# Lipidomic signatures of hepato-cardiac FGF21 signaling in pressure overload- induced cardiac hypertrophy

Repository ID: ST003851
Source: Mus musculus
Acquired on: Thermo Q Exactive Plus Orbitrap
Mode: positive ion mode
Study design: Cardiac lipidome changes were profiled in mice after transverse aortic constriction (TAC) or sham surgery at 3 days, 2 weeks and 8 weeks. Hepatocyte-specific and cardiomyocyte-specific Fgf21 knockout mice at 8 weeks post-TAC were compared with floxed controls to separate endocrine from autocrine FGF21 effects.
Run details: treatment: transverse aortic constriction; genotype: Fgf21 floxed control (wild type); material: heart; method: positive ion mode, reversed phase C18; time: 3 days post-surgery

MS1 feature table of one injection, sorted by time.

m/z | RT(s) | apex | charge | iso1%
868.6536 | 597 | 1.1e5 | - | -
628.7826 | 597 | 8.7e4 | 3 | 134
785.6565 | 597 | 6.9e4 | - | -
816.5513 | 599 | 6.1e5 | 1 | 43
186.0578 | 599 | 5.8e5 | - | -
870.5976 | 599 | 4.3e5 | - | -
662.5715 | 599 | 3.0e5 | 1 | 38
822.5993 | 599 | 2.6e5 | 1 | 70
617.5136 | 599 | 2.6e5 | 1 | 40
337.2730 | 599 | 1.9e5 | - | -
740.5579 | 599 | 1.1e5 | - | -
806.6364 | 599 | 1.1e5 | 1 | 46
608.5250 | 599 | 1.0e5 | - | -
812.5199 | 599 | 8.1e4 | - | -
334.2215 | 599 | 7.7e4 | - | -
872.6026 | 599 | 7.4e4 | - | -
599.5032 | 599 | 7.4e4 | - | -
639.4957 | 600 | 3.5e5 | 1 | 43
676.5871 | 600 | 1.5e5 | - | -
655.4695 | 600 | 1.4e5 | 1 | 46
833.5863 | 600 | 1.4e5 | - | -
767.6037 | 600 | 1.2e5 | - | -
286.3097 | 600 | 9.2e4 | - | -
824.5588 | 600 | 8.7e4 | 1 | 65
162.1274 | 600 | 7.1e4 | - | -
639.6593 | 601 | 1.0e5 | - | -
402.2844 | 601 | 7.6e4 | - | -
710.5195 | 601 | 6.8e4 | - | -
856.5812 | 602 | 2.2e5 | 1 | 56
828.5507 | 602 | 1.9e5 | 1 | 50
406.2792 | 602 | 8.6e4 | - | -
169.1697 | 603 | 6.0e5 | - | -
772.5861 | 603 | 5.8e5 | 1 | 49
624.6399 | 603 | 3.3e5 | 1 | 43
812.6582 | 603 | 1.6e5 | 1 | 59
478.0069 | 603 | 1.2e5 | 3 | 100
390.2478 | 603 | 7.4e4 | - | -
842.6032 | 604 | 4.7e5 | 1 | 51
716.5082 | 604 | 3.3e5 | 2 | 94
804.5905 | 604 | 2.3e5 | - | -
195.1224 | 604 | 1.4e5 | - | -
814.5359 | 604 | 1.1e5 | - | -
707.4919 | 604 | 9.3e4 | - | -
1432.0061 | 604 | 8.9e4 | 1 | 86
362.2529 | 604 | 8.9e4 | - | -
460.2682 | 604 | 7.4e4 | - | -
596.6088 | 605 | 9.7e4 | - | -
420.2584 | 605 | 8.2e4 | - | -
171.1853 | 606 | 5.2e5 | - | -
849.6010 | 606 | 3.1e5 | - | -
884.6129 | 606 | 2.5e5 | 1 | 50
582.5928 | 606 | 8.4e4 | - | -
378.2479 | 606 | 7.3e4 | - | -
225.2088 | 606 | 6.8e4 | - | -
766.5721 | 607 | 5.4e5 | 1 | 47
802.6441 | 607 | 3.1e5 | 1 | 43
728.5600 | 607 | 1.3e5 | 1 | 56
606.6703 | 607 | 1.3e5 | - | -
920.6847 | 607 | 1.3e5 | 1 | 62
846.6362 | 608 | 5.3e5 | 1 | 51
606.9213 | 608 | 1.2e5 | - | -
1212.3336 | 608 | 6.9e4 | - | -
766.5365 | 609 | 8.5e5 | 1 | 47
858.5972 | 609 | 7.4e5 | 1 | 43
874.5711 | 609 | 1.3e5 | - | -
858.5769 | 609 | 1.0e5 | 1 | 46
392.2634 | 609 | 7.6e4 | - | -
834.5827 | 611 | 1.9e6 | 1 | 44
862.6119 | 611 | 1.0e6 | 1 | 55
714.5434 | 611 | 6.0e5 | 1 | 46
894.6686 | 611 | 5.5e5 | 1 | 64
831.6584 | 611 | 2.1e5 | - | -
172.1523 | 611 | 7.6e4 | - | -
170.1172 | 611 | 6.8e4 | - | -
1488.0959 | 612 | 1.5e6 | 1 | 81
603.5343 | 612 | 1.1e6 | 1 | 39
606.4199 | 612 | 1.6e5 | - | -
880.6518 | 612 | 1.4e5 | - | -
831.6404 | 612 | 1.1e5 | - | -
894.6467 | 612 | 1.0e5 | - | -
184.0730 | 614 | 1.6e6 | 1 | 7
797.6515 | 614 | 9.0e5 | 1 | 51
845.6724 | 614 | 3.0e5 | 1 | 64
728.5956 | 614 | 1.2e5 | - | -
1465.1349 | 614 | 7.7e4 | - | -
1496.0983 | 614 | 7.5e4 | - | -
212.1277 | 614 | 6.9e4 | - | -
584.4731 | 614 | 6.8e4 | - | -
603.5096 | 615 | 1.2e5 | - | -
556.4416 | 615 | 8.8e4 | - | -
201.4357 | 615 | 7.8e4 | - | -
823.6403 | 617 | 5.0e5 | 1 | 19
888.6463 | 617 | 2.1e5 | 1 | 48
658.1171 | 617 | 1.7e5 | - | -
877.6565 | 617 | 1.3e5 | - | -
493.5888 | 617 | 1.2e5 | - | -
190.0749 | 617 | 6.9e4 | - | -
198.5674 | 617 | 6.9e4 | - | -
863.6616 | 618 | 1.7e6 | - | -
184.0730 | 618 | 1.7e6 | 1 | 7
